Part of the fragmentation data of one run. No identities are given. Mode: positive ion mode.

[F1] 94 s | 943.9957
big peaks, over 20%: m/z 943.9885
mid-size peaks, 5 to 20%: m/z 256.9706; 356.7236; 498.8327; 514.8146; 535.0785; 656.7053; 746.2345; 830.9965; 845.6506

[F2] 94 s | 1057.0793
big peaks, over 20%: m/z 136.0733; 944.0018; 944.9877
mid-size peaks, 5 to 20%: m/z 138.1707; 391.8809; 459.7905; 677.9800; 705.7559; 736.9880; 945.9426

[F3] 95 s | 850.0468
big peaks, over 20%: m/z 807.9954; 809.0054
mid-size peaks, 5 to 20%: m/z 183.9622; 186.9680; 299.9373; 323.2282; 508.8126; 548.0096; 563.9556; 675.9791

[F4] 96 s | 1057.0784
big peaks, over 20%: m/z 116.1026; 136.0741; 138.0726; 227.0000; 645.7047; 943.9908; 944.9858
mid-size peaks, 5 to 20%: m/z 770.0615; 945.9306; 1021.9060

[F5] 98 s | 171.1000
big peaks, over 20%: m/z 116.9340; 128.9532; 134.9473; 145.9509

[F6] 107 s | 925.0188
big peaks, over 20%: m/z 922.0104; 923.0103
mid-size peaks, 5 to 20%: m/z 677.9741; 789.9827
small peaks, up to 5%: m/z 321.9284; 453.9490; 565.9584; 566.9621; 678.9627; 791.0099

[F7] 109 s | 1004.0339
big peaks, over 20%: m/z 528.4876; 586.9283; 613.7573; 635.0873; 739.3508; 740.6123; 743.5997; 906.0150; 943.9948; 944.2474

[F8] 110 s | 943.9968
big peaks, over 20%: m/z 424.9730; 480.4859; 943.9975
mid-size peaks, 5 to 20%: m/z 492.5581; 507.9958; 627.1923; 667.5521; 675.3964; 707.6552; 878.1481

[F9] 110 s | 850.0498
big peaks, over 20%: m/z 451.9629; 498.9171; 807.9988
mid-size peaks, 5 to 20%: m/z 131.9606; 319.9347; 451.8191; 543.9473; 561.9863; 675.9827; 676.9717

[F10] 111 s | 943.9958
big peaks, over 20%: m/z 943.9929
mid-size peaks, 5 to 20%: m/z 424.4601; 452.0009; 478.8381; 508.0046; 553.7784; 624.9661; 790.1838; 901.9934; 922.9995

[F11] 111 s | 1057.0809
big peaks, over 20%: m/z 82.0882; 135.0189; 136.0741; 357.2009; 744.6582; 789.9992; 813.6177; 943.9880; 944.9717; 945.9788

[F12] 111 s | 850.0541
big peaks, over 20%: m/z 808.0059; 809.0024
mid-size peaks, 5 to 20%: m/z 173.9994; 321.9170; 451.9508; 483.0019; 675.9731; 676.9915; 695.9840; 797.3612

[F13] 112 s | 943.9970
big peaks, over 20%: m/z 943.9861
mid-size peaks, 5 to 20%: m/z 150.9704; 277.1453; 442.4985; 453.4959; 500.5410; 508.4759; 655.7824; 666.7039; 668.9464

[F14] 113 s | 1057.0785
big peaks, over 20%: m/z 135.9618; 136.0721; 196.0761; 484.7664; 645.9573; 653.7555; 922.0204; 943.8073; 943.9808; 944.9985

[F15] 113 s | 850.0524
big peaks, over 20%: m/z 221.9486; 808.0054; 808.9957
mid-size peaks, 5 to 20%: m/z 173.9916; 292.9742; 319.9240; 546.9524; 563.9792; 619.8124; 809.0266

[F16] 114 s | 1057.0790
big peaks, over 20%: m/z 136.0758; 707.8092; 789.9720; 866.5625; 943.9906; 944.0600; 945.0145; 975.9949
mid-size peaks, 5 to 20%: m/z 155.0672; 604.7727

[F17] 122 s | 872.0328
big peaks, over 20%: m/z 405.3673; 419.7460; 548.1078; 559.7573; 626.2064; 644.6938; 646.7421; 829.9446; 829.9807; 872.0258

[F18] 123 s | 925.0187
big peaks, over 20%: m/z 922.0112; 923.0168
mid-size peaks, 5 to 20%: m/z 677.9771; 789.9833
small peaks, up to 5%: m/z 175.9907; 321.9295; 453.9543; 565.9594; 678.9834; 790.9863

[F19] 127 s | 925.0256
big peaks, over 20%: m/z 922.0099; 923.0121
mid-size peaks, 5 to 20%: m/z 565.9598; 677.9785; 789.9909
small peaks, up to 5%: m/z 321.9300; 452.9424; 657.9607; 790.9924; 925.0217

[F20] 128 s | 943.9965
big peaks, over 20%: m/z 943.9873
mid-size peaks, 5 to 20%: m/z 136.0756; 165.9202; 226.9490; 314.9668; 451.4809; 542.7946; 543.9545; 579.3009; 630.1818

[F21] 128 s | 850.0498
big peaks, over 20%: m/z 808.0054
mid-size peaks, 5 to 20%: m/z 182.9729; 234.9488; 318.9318; 348.9774; 535.5989; 543.9545; 675.9532; 675.9839; 808.9968

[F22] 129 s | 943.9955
big peaks, over 20%: m/z 312.9672; 507.4890; 563.2846; 943.9890
mid-size peaks, 5 to 20%: m/z 107.9701; 397.9797; 442.4887; 674.0574; 685.7651; 694.3604

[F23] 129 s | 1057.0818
big peaks, over 20%: m/z 136.0745; 811.6777; 943.9913; 944.9890
mid-size peaks, 5 to 20%: m/z 137.0757; 139.0800; 582.8564; 722.6644; 770.9064; 865.5838

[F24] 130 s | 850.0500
big peaks, over 20%: m/z 675.9797; 807.9981; 809.0101
mid-size peaks, 5 to 20%: m/z 254.9708; 256.9769; 461.9524; 471.9732; 627.9503; 673.7267; 807.5040

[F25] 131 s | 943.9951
big peaks, over 20%: m/z 772.0125; 865.9358; 943.9929
mid-size peaks, 5 to 20%: m/z 203.0685; 404.4822; 424.4893; 677.9545; 777.3249; 844.9452; 902.0155

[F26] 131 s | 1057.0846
big peaks, over 20%: m/z 136.0749; 137.0791; 661.0435; 789.9920; 943.9861; 944.9628
mid-size peaks, 5 to 20%: m/z 133.9780; 456.8252; 1038.9579; 1039.9269

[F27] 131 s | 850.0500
big peaks, over 20%: m/z 675.9869; 808.0031
mid-size peaks, 5 to 20%: m/z 328.9747; 462.9971; 523.9581; 655.9817; 674.1923; 735.9460; 809.0014; 809.9943

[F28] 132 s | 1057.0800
big peaks, over 20%: m/z 136.0743; 943.9911
mid-size peaks, 5 to 20%: m/z 100.0056; 139.0496; 177.0134; 533.5058; 844.2690; 923.7390; 944.9871; 945.9955

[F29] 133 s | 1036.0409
big peaks, over 20%: m/z 115.0350; 135.0029; 162.0110; 480.2249; 527.0071; 536.9915; 546.0226; 657.9461; 817.6833; 943.9914

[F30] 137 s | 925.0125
big peaks, over 20%: m/z 922.0103; 923.0162
mid-size peaks, 5 to 20%: m/z 565.9614; 677.9705; 789.9908
small peaks, up to 5%: m/z 247.9317; 319.9377; 321.9262; 678.9664; 769.9800

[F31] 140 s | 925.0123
big peaks, over 20%: m/z 922.0085; 923.0128
mid-size peaks, 5 to 20%: m/z 565.9643; 677.9736; 789.9897
small peaks, up to 5%: m/z 247.9350; 321.9271; 433.9371; 453.9536; 790.9976

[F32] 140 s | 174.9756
big peaks, over 20%: m/z 120.0844; 138.9553; 156.9649; 159.0957
mid-size peaks, 5 to 20%: m/z 82.9508
small peaks, up to 5%: m/z 120.9496

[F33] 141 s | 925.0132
big peaks, over 20%: m/z 922.0081; 923.0123
mid-size peaks, 5 to 20%: m/z 677.9794; 789.9922
small peaks, up to 5%: m/z 321.9312; 433.9353; 545.9523; 565.9594; 678.9835; 790.9908

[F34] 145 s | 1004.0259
big peaks, over 20%: m/z 328.9724; 474.8054; 555.7899; 734.0248; 772.6981; 828.0331; 943.9678; 944.0108; 944.9514; 945.0039

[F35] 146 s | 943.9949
big peaks, over 20%: m/z 220.0228; 523.1259; 943.9837
mid-size peaks, 5 to 20%: m/z 451.4812; 460.7944; 532.1136; 576.8232; 703.7065; 742.6783; 773.0306

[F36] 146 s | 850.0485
big peaks, over 20%: m/z 451.9465; 675.9842; 808.0071; 809.0069
mid-size peaks, 5 to 20%: m/z 245.9403; 319.9401; 384.0878; 579.1822; 607.8604; 655.9972

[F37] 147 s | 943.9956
big peaks, over 20%: m/z 424.4690; 424.9448; 943.9899
mid-size peaks, 5 to 20%: m/z 415.2322; 426.8177; 498.9977; 559.2679; 566.8998; 677.9536; 922.0941

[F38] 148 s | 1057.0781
big peaks, over 20%: m/z 943.9894; 944.9986
mid-size peaks, 5 to 20%: m/z 136.0735; 323.9060; 360.4097; 456.8977; 797.6547; 853.7097; 943.4890; 946.0132

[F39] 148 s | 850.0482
big peaks, over 20%: m/z 95.0120; 188.0529; 229.9241; 245.9411; 252.9792; 256.9676; 412.0668; 807.9911; 808.0941; 809.0044

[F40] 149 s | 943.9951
big peaks, over 20%: m/z 943.9921
mid-size peaks, 5 to 20%: m/z 480.4992; 498.4817; 499.0196; 657.9790; 769.7301; 776.7588; 823.5264; 847.2781; 901.9942

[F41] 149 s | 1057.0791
big peaks, over 20%: m/z 114.1019; 136.0750; 343.2310; 943.9847; 944.0561; 945.0203
mid-size peaks, 5 to 20%: m/z 137.0781; 299.2209; 889.2241; 913.4833

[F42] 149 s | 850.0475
big peaks, over 20%: m/z 175.9873; 807.9991
mid-size peaks, 5 to 20%: m/z 177.0000; 411.9615; 523.9589; 543.9713; 563.9793; 635.9570; 773.8770; 809.0002

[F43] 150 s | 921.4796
big peaks, over 20%: m/z 565.9634; 677.9738; 789.9891
mid-size peaks, 5 to 20%: m/z 321.9322; 341.9316; 453.9550; 454.9380; 545.9493; 678.9709; 791.0061

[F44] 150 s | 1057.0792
big peaks, over 20%: m/z 136.0727; 534.7749; 943.9909
mid-size peaks, 5 to 20%: m/z 139.0448; 521.5927; 618.0847; 814.8906; 872.0903; 1007.9758; 1020.0746

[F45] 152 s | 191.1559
big peaks, over 20%: m/z 104.0542; 105.0575; 105.0820; 108.0281; 114.0955; 128.0643; 130.0665; 132.0816; 176.1336; 191.1536

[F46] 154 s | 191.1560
big peaks, over 20%: m/z 104.0486; 106.0664; 134.0984; 176.1345; 191.1539
mid-size peaks, 5 to 20%: m/z 52.0052; 114.0879; 118.0650; 120.0832; 160.0964

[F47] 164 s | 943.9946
big peaks, over 20%: m/z 442.4804; 489.4843; 507.5070; 565.9567; 589.1487; 600.3364; 611.7228; 681.8567; 685.2755; 943.9966

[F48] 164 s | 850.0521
big peaks, over 20%: m/z 175.9926; 191.2376; 507.7672; 675.9649; 676.0057; 808.0038
mid-size peaks, 5 to 20%: m/z 195.1353; 245.9409; 491.1855; 808.9958

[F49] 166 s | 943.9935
big peaks, over 20%: m/z 442.9997; 658.9974; 901.9842; 943.9835
mid-size peaks, 5 to 20%: m/z 393.6519; 432.3904; 451.4935; 693.9147; 855.7396; 870.4567

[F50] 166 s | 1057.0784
big peaks, over 20%: m/z 136.0746; 362.2139; 943.9929; 944.9812; 944.9951
mid-size peaks, 5 to 20%: m/z 154.0798; 226.9519; 574.4685; 648.8743; 810.8784

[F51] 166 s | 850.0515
big peaks, over 20%: m/z 808.0037; 809.0023
mid-size peaks, 5 to 20%: m/z 317.9372; 471.9488; 541.5571; 571.7336; 655.9795; 675.9810; 807.8944; 810.0071

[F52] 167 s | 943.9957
big peaks, over 20%: m/z 133.9825; 249.0092; 354.0858; 404.4859; 424.4850; 443.0081; 481.5030; 498.4949; 767.9915; 777.5797

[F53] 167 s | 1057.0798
big peaks, over 20%: m/z 136.0745; 136.0941; 161.0218; 370.9554; 797.2436; 943.9842; 944.9897; 1022.9748
mid-size peaks, 5 to 20%: m/z 156.9415; 636.6182

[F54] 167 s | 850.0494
big peaks, over 20%: m/z 422.0486; 437.1628; 583.9476; 675.9738; 808.0067; 808.0754
mid-size peaks, 5 to 20%: m/z 267.2098; 604.8409; 640.7426; 809.9698

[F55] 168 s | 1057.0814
big peaks, over 20%: m/z 99.9637; 112.9991; 136.0745; 566.9708; 569.9128; 814.6522; 842.7887; 941.7547; 943.9924; 944.9952

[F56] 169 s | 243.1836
big peaks, over 20%: m/z 92.9111; 95.1168; 102.0929; 120.0543; 121.1006; 122.1080; 123.1180; 144.0743; 145.0497; 202.1030

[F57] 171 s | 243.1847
big peaks, over 20%: m/z 48.9497; 95.0624; 102.0911; 113.1493; 120.0494; 123.1143; 128.1122; 145.0411; 157.0962; 184.1680

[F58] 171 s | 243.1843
big peaks, over 20%: m/z 102.0928; 123.1187
mid-size peaks, 5 to 20%: m/z 95.0826; 101.0246; 103.0944; 124.1245; 128.1048; 141.1105
small peaks, up to 5%: m/z 87.9918; 134.9796

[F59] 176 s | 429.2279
big peaks, over 20%: m/z 429.2266
mid-size peaks, 5 to 20%: m/z 113.9701; 127.1291; 241.9374; 263.8857; 342.8810; 346.9987; 368.9001; 396.1360; 400.2744

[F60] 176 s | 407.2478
big peaks, over 20%: m/z 174.0898; 217.1328; 218.1363
mid-size peaks, 5 to 20%: m/z 101.9535; 121.0262; 144.0719; 175.0408; 179.1114; 200.1325; 215.0647

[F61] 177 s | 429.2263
big peaks, over 20%: m/z 58.9837; 156.9615; 291.7900; 429.2255
mid-size peaks, 5 to 20%: m/z 131.1480; 229.9964; 263.1684; 329.0952; 334.1693; 388.0529

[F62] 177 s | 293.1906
big peaks, over 20%: m/z 92.0497; 95.0857; 102.0919; 122.9672; 123.1179; 145.0504; 193.1470; 195.1103; 202.1103; 203.1110

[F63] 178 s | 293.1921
big peaks, over 20%: m/z 97.0324; 99.0433; 101.0311; 102.0218; 102.0968; 123.1138; 145.0515; 147.0493; 180.9218; 202.1068

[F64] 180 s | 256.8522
big peaks, over 20%: m/z 95.0857; 99.0465; 102.0925; 116.1069; 123.1151; 124.1242; 145.0491; 186.0494; 202.1102; 244.0625

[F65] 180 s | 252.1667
big peaks, over 20%: m/z 99.0425; 102.0919; 104.9841; 119.8772; 120.0585; 122.0564; 145.0475; 179.0394; 184.1675; 193.0087

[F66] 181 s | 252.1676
big peaks, over 20%: m/z 52.0798; 102.0933; 110.1003; 120.0587; 121.1094; 122.0564; 123.1147; 124.1157; 145.0511; 154.0799

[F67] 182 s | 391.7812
big peaks, over 20%: m/z 114.0913; 116.1079; 124.1220; 128.1093; 132.9594; 196.9710; 202.1068; 228.1229; 316.1973; 326.1125

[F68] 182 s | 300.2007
big peaks, over 20%: m/z 115.0641; 123.1180; 126.0563; 143.0945; 145.0484; 156.1015; 202.1078; 216.1292; 227.1398; 242.1406

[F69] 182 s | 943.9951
big peaks, over 20%: m/z 357.3405; 382.7859; 395.4825; 399.0249; 424.4770; 433.1814; 442.5225; 560.0775; 732.2144; 866.2988

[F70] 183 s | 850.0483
big peaks, over 20%: m/z 248.9308; 451.9462; 554.0319; 634.8170; 642.3057; 675.9860; 768.4567; 808.0060; 808.9304; 808.9998

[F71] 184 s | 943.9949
big peaks, over 20%: m/z 126.0274; 147.0060; 438.2040; 451.4928; 509.0060; 662.8660; 943.9904
mid-size peaks, 5 to 20%: m/z 217.0774; 311.2585; 498.4730

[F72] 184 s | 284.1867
big peaks, over 20%: m/z 95.0885; 98.0546; 102.0906; 110.0983; 123.1162; 143.0989; 145.0515; 202.1062; 226.1402; 228.1212

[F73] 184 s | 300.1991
big peaks, over 20%: m/z 102.0936; 110.0983; 123.1203; 143.0965; 156.0975; 159.0695; 160.0687; 202.1047; 216.1318; 217.1302

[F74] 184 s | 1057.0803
big peaks, over 20%: m/z 136.0750; 385.9075; 460.4140; 512.3117; 628.9686; 644.7899; 781.8372; 943.9982; 945.0029; 1053.7654

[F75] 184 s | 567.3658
big peaks, over 20%: m/z 145.0457; 202.1079; 284.1807; 319.8923; 327.2313; 485.2899; 567.3718
mid-size peaks, 5 to 20%: m/z 203.1101; 324.2197; 504.4899

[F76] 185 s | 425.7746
big peaks, over 20%: m/z 143.0951; 145.0505; 184.1313; 202.1076; 284.6841; 285.1873; 297.6841; 301.1935; 375.9016; 384.7354

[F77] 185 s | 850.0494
big peaks, over 20%: m/z 145.0530; 284.1926; 300.9242; 659.9433; 675.9838; 768.4561; 808.0076; 809.0007; 809.9819
mid-size peaks, 5 to 20%: m/z 242.9196

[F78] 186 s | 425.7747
big peaks, over 20%: m/z 143.0940; 145.0512; 184.1338; 185.1359; 186.9901; 188.0667; 202.1088; 284.6876; 285.1769; 324.2226

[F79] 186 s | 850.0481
big peaks, over 20%: m/z 202.1092; 431.9607; 543.9493; 544.9582; 675.9797; 807.9994; 809.0107
mid-size peaks, 5 to 20%: m/z 241.1456; 352.0743; 521.7477

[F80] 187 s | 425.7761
big peaks, over 20%: m/z 123.1182; 145.0498; 160.1040; 170.1125; 184.1328; 202.1068; 203.1074; 220.1645; 284.6879; 285.1844

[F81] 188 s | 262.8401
big peaks, over 20%: m/z 99.0465; 102.0926; 119.0007; 120.0652; 122.0543; 123.1186; 126.0542; 145.0509; 146.0712; 202.1149

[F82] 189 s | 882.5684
big peaks, over 20%: m/z 128.1183; 202.0931; 216.1265; 243.0809; 430.7863; 467.3401; 580.9698; 644.7290; 699.3887; 882.5622

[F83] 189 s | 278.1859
big peaks, over 20%: m/z 99.0425; 100.0473; 102.0947; 110.0022; 120.0603; 149.0266; 183.0375; 202.1053; 208.0993; 261.1125

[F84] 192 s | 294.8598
big peaks, over 20%: m/z 88.0965; 95.0857; 122.0553; 123.1188; 145.0502; 156.1000; 184.1702; 202.1051; 227.1440; 284.1827

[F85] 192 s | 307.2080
big peaks, over 20%: m/z 99.0435; 115.0383; 116.1076; 117.1114; 123.1157; 124.1238; 145.0493; 159.0750; 202.1067; 216.1229

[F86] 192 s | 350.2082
big peaks, over 20%: m/z 99.0445; 107.0482; 123.1170; 140.1454; 143.0947; 145.0511; 202.1102; 216.1204; 222.1087; 228.1264

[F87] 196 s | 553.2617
big peaks, over 20%: m/z 157.9504; 181.1869; 199.9831; 225.9965; 267.9945; 311.2478; 326.1043; 328.1021; 350.1202; 428.8551

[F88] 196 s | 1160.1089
big peaks, over 20%: m/z 239.0898; 241.0688
mid-size peaks, 5 to 20%: m/z 158.9626; 240.0879; 241.0928; 397.0671; 477.1631; 600.6876; 811.6211; 871.3789

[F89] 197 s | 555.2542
big peaks, over 20%: m/z 102.9224; 224.9946; 242.0162; 308.0879; 326.1028; 327.1079; 328.1006; 350.2465; 427.1465; 553.2679

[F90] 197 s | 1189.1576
big peaks, over 20%: m/z 268.1527
mid-size peaks, 5 to 20%: m/z 100.0234; 175.1935; 269.1198; 269.1545; 286.1602; 757.1865; 777.6355; 793.3879; 945.0005

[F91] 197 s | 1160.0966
big peaks, over 20%: m/z 172.0596; 185.8594; 234.9549; 239.0888; 240.0916; 241.0712; 597.9057; 1092.2942
mid-size peaks, 5 to 20%: m/z 163.0334; 780.0350

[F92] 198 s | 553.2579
big peaks, over 20%: m/z 115.9595; 199.9908; 223.9995; 226.9801; 242.0102; 326.1055; 328.1026; 350.1150; 452.1282; 553.2596

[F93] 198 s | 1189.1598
big peaks, over 20%: m/z 268.1527
mid-size peaks, 5 to 20%: m/z 191.9705; 267.8969; 269.1623; 287.1307; 781.8091; 824.8235; 828.5374; 864.9344; 944.0019

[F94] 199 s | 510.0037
big peaks, over 20%: m/z 156.0005; 215.0267; 250.8311; 268.1021; 268.1513; 269.1484; 286.1636; 301.3040; 414.9441; 491.9887

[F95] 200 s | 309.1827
big peaks, over 20%: m/z 120.0581; 123.1175; 123.1372; 145.0494; 146.0649; 159.0695; 202.1077
mid-size peaks, 5 to 20%: m/z 102.0897; 115.0383; 122.0550

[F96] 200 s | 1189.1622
big peaks, over 20%: m/z 268.1536; 269.1566
mid-size peaks, 5 to 20%: m/z 235.9015; 267.9619; 270.1602; 286.1719; 314.0597; 323.0502; 770.0226; 944.9987

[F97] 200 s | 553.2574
big peaks, over 20%: m/z 224.0011; 242.0103; 308.0871; 310.0944; 326.1040; 327.1017; 328.1038; 333.0924; 377.1031
mid-size peaks, 5 to 20%: m/z 174.9929

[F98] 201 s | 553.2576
big peaks, over 20%: m/z 115.9590; 182.0560; 199.9829; 223.9975; 259.2698; 267.9262; 326.1029; 328.0924; 456.8976; 511.2806

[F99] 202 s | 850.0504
big peaks, over 20%: m/z 188.1402; 276.9798; 329.0050; 543.9550; 675.9929; 695.9796; 807.9996; 808.9897
mid-size peaks, 5 to 20%: m/z 228.1079; 299.9168

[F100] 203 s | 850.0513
big peaks, over 20%: m/z 194.0082; 227.9245; 302.2410; 331.0731; 523.9453; 543.9639; 675.9756; 676.9442; 807.9993; 808.9958

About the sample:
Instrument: maXis
Sample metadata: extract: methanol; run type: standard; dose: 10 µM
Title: NIH Pharmacologically Active Library
Repository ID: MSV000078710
